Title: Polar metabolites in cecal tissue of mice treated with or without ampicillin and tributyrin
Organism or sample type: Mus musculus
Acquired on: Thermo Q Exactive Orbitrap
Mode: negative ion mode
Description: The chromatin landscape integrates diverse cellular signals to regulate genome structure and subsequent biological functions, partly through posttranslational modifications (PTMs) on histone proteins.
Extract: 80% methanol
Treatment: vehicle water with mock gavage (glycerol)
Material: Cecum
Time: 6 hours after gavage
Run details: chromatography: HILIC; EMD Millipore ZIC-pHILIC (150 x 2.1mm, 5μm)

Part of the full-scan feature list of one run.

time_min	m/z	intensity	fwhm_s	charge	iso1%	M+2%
5.01	720.498	5.6e4	53	-	-	-
5.04	166.054	2.4e5	71	-	-	-
5.04	61.008	1.4e5	11	-	-	-
5.04	114.056	1.2e5	73	-	-	-
5.04	746.513	1.5e5	81	-	-	-
5.08	805.580	1.8e5	65	-	-	-
5.08	821.575	1.3e5	65	-	-	-
5.10	93.009	6.3e4	7	-	-	-
5.13	136.052	1.7e5	7	-	-	-
5.13	108.057	1.4e5	27	-	-	-
5.13	114.936	1.1e5	6	-	-	-
5.13	94.005	1.0e5	38	-	-	-
5.13	184.025	9.4e4	11	-	-	-
5.13	162.067	6.1e4	26	-	-	-
5.13	164.047	5.3e4	29	-	-	-
5.14	819.558	1.5e5	49	-	-	-
5.14	806.585	5.8e4	42	-	-	-
5.16	285.207	1.3e5	16	-	-	-
5.16	60.978	1.1e5	7	-	-	-
5.16	116.025	4.8e4	26	-	-	-
5.20	749.533	1.1e5	55	-	-	-
5.20	673.481	4.9e4	36	-	-	-
5.22	60.977	1.5e5	13	-	-	-
5.23	596.352	7.3e4	31	-	-	-
5.23	792.540	4.9e4	38	-	-	-
5.25	136.052	1.5e5	13	-	-	-
5.28	179.056	6.2e4	67	-	-	-
5.31	61.008	1.3e5	13	-	-	-
5.34	107.044	2.6e5	25	-	-	-
5.34	301.018	8.8e4	15	-	-	-
5.34	123.020	6.0e4	18	-	-	-
5.34	99.045	5.4e4	20	-	-	-
5.34	139.051	4.9e4	22	-	-	-
5.35	865.311	8.1e4	18	1	33	86
5.35	762.508	5.3e4	45	-	-	-
5.37	210.044	9.2e4	31	-	-	-
5.37	100.041	5.0e4	35	-	-	-
5.41	432.981	3.8e5	31	1	14	-
5.41	327.218	1.7e5	13	1	16	-
5.41	60.977	1.4e5	7	-	-	-
5.41	296.164	9.4e4	33	-	-	-
5.41	143.035	8.8e4	13	-	-	-
5.41	828.996	2.2e5	24	-	-	-
5.41	610.053	1.4e5	29	-	-	-
5.41	633.139	1.3e5	31	1	33	-
5.41	514.940	1.2e5	33	-	-	-
5.41	609.060	1.0e5	24	-	-	-
5.41	522.130	7.2e4	16	-	-	-
5.41	720.138	7.2e4	15	2	67	-
5.41	831.997	6.9e4	20	-	-	-
5.41	724.528	5.3e4	36	-	-	-
5.44	289.128	1.6e5	33	2	50	-
5.44	801.280	5.6e5	22	1	37	-
5.44	791.296	1.0e5	24	-	-	-
5.44	496.929	9.5e4	15	-	-	-
5.44	607.062	8.5e4	25	-	-	-
5.44	463.000	8.3e4	38	-	-	-
5.44	494.932	7.1e4	29	-	-	-
5.44	515.141	5.1e4	15	-	-	-
5.47	73.013	2.1e5	5	-	-	-
5.47	549.252	1.3e5	29	-	-	-
5.47	512.943	1.0e5	36	-	-	-
5.47	826.999	1.0e5	24	-	-	-
5.47	543.969	8.8e4	27	-	-	-
5.47	521.132	8.4e4	16	-	-	-
5.47	829.999	6.7e4	25	-	-	-
5.50	89.025	4.0e5	20	-	-	-
5.50	61.008	1.2e5	11	-	-	-
5.50	606.059	4.1e5	25	-	-	-
5.50	589.031	1.6e5	40	-	-	-
5.50	635.136	1.3e5	31	-	-	-
5.50	832.991	1.2e5	22	1	26	-
5.50	595.021	9.9e4	35	-	-	-
5.50	455.317	5.6e4	9	-	-	-
5.50	733.054	5.2e4	7	-	-	-
5.50	801.009	5.1e4	16	-	-	-
5.53	430.984	3.8e5	31	1	17	-
5.53	316.135	2.9e5	35	2	35	-
5.53	434.978	1.8e5	33	-	-	-
5.53	315.109	1.7e5	27	2	29	-
5.53	93.009	8.6e4	9	-	-	-
5.53	359.030	7.0e4	25	-	-	-
5.53	144.992	6.6e4	103	-	-	-
5.53	830.994	2.1e5	25	-	-	-
5.53	761.248	1.0e5	20	-	-	-
5.53	463.993	5.6e4	33	-	-	-
5.56	241.072	3.3e5	18	-	-	-
5.56	261.134	2.9e5	20	1	14	-
5.56	274.123	9.4e4	22	2	27	-
5.56	295.156	9.0e4	29	2	31	-
5.56	256.976	6.2e4	7	-	-	-
5.56	361.028	5.2e4	13	-	-	-
5.56	608.056	3.8e5	27	-	-	-
5.56	587.035	1.5e5	38	-	-	-
5.56	597.017	9.9e4	31	-	-	-
5.56	483.152	9.8e4	22	-	-	-
5.56	775.228	6.9e4	20	-	-	-
5.56	550.256	5.4e4	13	-	-	-
5.56	742.539	5.3e4	11	-	-	-
5.59	202.108	6.3e4	33	-	-	-
